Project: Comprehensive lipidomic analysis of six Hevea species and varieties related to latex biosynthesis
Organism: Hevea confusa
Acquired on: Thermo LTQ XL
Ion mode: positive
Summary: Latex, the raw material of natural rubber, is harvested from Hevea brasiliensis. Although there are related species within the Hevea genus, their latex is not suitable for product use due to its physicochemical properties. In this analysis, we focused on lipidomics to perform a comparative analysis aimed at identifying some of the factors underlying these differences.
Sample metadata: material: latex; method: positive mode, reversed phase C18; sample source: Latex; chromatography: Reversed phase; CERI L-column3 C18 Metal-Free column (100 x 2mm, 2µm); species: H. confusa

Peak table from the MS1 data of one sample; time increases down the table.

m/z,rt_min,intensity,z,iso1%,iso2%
488.3,9.91,2.9e3,-,-,-
311.3,9.95,6.2e3,-,-,-
503.1,9.99,6.3e3,-,-,-
219.2,10.03,3.5e3,-,-,-
583.2,10.03,2.6e3,-,-,-
579.2,10.05,2.1e3,-,-,-
1181.1,10.05,2.0e3,-,-,-
203.2,10.05,2.0e3,-,-,-
993.4,10.08,4.8e3,1,63,-
762.3,10.08,4.1e3,-,-,-
331.2,10.08,4.0e3,-,-,-
519.1,10.08,2.1e3,-,-,-
1296.6,10.11,4.8e3,-,-,-
845.4,10.11,2.3e3,-,-,-
532.4,10.12,6.4e3,-,-,-
1012.5,10.12,6.2e3,-,-,-
341.1,10.12,5.7e3,-,-,-
359.0,10.12,5.1e3,-,-,-
1297.6,10.22,3.2e3,-,-,-
640.2,10.34,2.0e3,-,-,-
429.1,10.37,5.0e3,-,-,-
1163.7,10.37,2.2e3,-,-,-
223.1,10.42,5.9e3,-,-,-
579.2,10.42,2.8e3,-,-,-
697.2,10.42,2.8e3,-,-,-
1039.5,10.46,2.5e3,-,-,-
341.1,10.50,5.9e3,-,-,-
429.1,10.61,4.6e3,-,-,-
341.1,10.61,4.5e3,-,-,-
415.1,10.61,2.8e3,-,-,-
231.2,10.68,1.9e3,-,-,-
356.1,10.69,2.6e3,-,-,-
249.2,10.69,2.1e3,-,-,-
341.1,10.70,5.5e3,-,-,-
698.2,10.70,1.7e3,-,-,-
579.2,10.72,2.5e3,-,-,-
1146.6,10.73,2.6e3,-,-,-
297.1,10.74,2.4e3,-,-,-
519.2,10.74,2.3e3,-,-,-
401.1,10.74,2.2e3,-,-,-
1286.6,10.77,6.8e3,1,58,-
532.4,10.79,4.2e3,-,-,-
341.1,10.80,6.2e3,-,-,-
281.1,10.80,3.6e3,-,-,-
256.3,10.93,4.7e3,-,-,-
596.2,10.94,2.8e3,-,-,-
621.1,10.95,3.1e3,-,-,-
574.6,10.95,3.1e3,-,-,-
503.1,11.00,6.3e3,-,-,-
221.1,11.00,4.7e3,-,-,-
331.2,11.00,2.2e3,-,-,-
203.2,11.00,2.2e3,-,-,-
281.1,11.01,4.7e3,-,-,-
702.5,11.04,3.7e3,-,-,-
519.2,11.04,2.9e3,-,-,-
341.1,11.05,6.2e3,-,-,-
297.1,11.05,2.3e3,-,-,-
675.3,11.07,2.0e3,-,-,-
759.2,11.08,2.9e3,-,-,-
203.1,11.08,2.5e3,-,-,-
489.0,11.16,2.1e3,-,-,-
429.1,11.19,5.8e3,-,-,-
698.2,11.20,2.1e3,-,-,-
453.3,11.22,7.5e3,-,-,-
341.1,11.23,5.6e3,-,-,-
416.0,11.23,2.7e3,-,-,-
223.1,11.27,7.9e3,-,-,-
503.2,11.27,3.0e3,-,-,-
356.1,11.31,3.6e3,-,-,-
519.2,11.31,2.5e3,-,-,-
349.2,11.31,2.0e3,-,-,-
371.1,11.34,5.2e3,-,-,-
401.1,11.34,3.2e3,-,-,-
225.0,11.34,2.8e3,-,-,-
249.1,11.34,2.6e3,-,-,-
427.1,11.34,1.7e3,-,-,-
503.1,11.36,5.4e3,-,-,-
331.2,11.36,3.5e3,-,-,-
497.2,11.37,5.3e3,-,-,-
209.1,11.37,4.2e3,-,-,-
341.1,11.38,6.4e3,-,-,-
219.2,11.38,2.9e3,-,-,-
1508.7,11.41,4.2e3,-,-,-
223.1,11.45,5.9e3,-,-,-
1181.1,11.45,2.0e3,-,-,-
523.3,11.48,5.2e3,-,-,-
265.3,11.53,3.1e3,-,-,-
504.2,11.53,2.3e3,-,-,-
1146.6,11.58,2.7e3,-,-,-
687.2,11.63,3.1e3,-,-,-
223.1,11.64,5.9e3,-,-,-
297.1,11.65,3.0e3,-,-,-
219.2,11.65,2.8e3,-,-,-
767.3,11.65,2.1e3,-,-,-
221.1,11.66,4.0e3,-,-,-
445.1,11.66,1.9e3,-,-,-
341.1,11.71,6.6e3,-,-,-
519.2,11.72,2.9e3,-,-,-
328.3,11.77,2.5e3,-,-,-
311.3,11.81,4.1e3,-,-,-
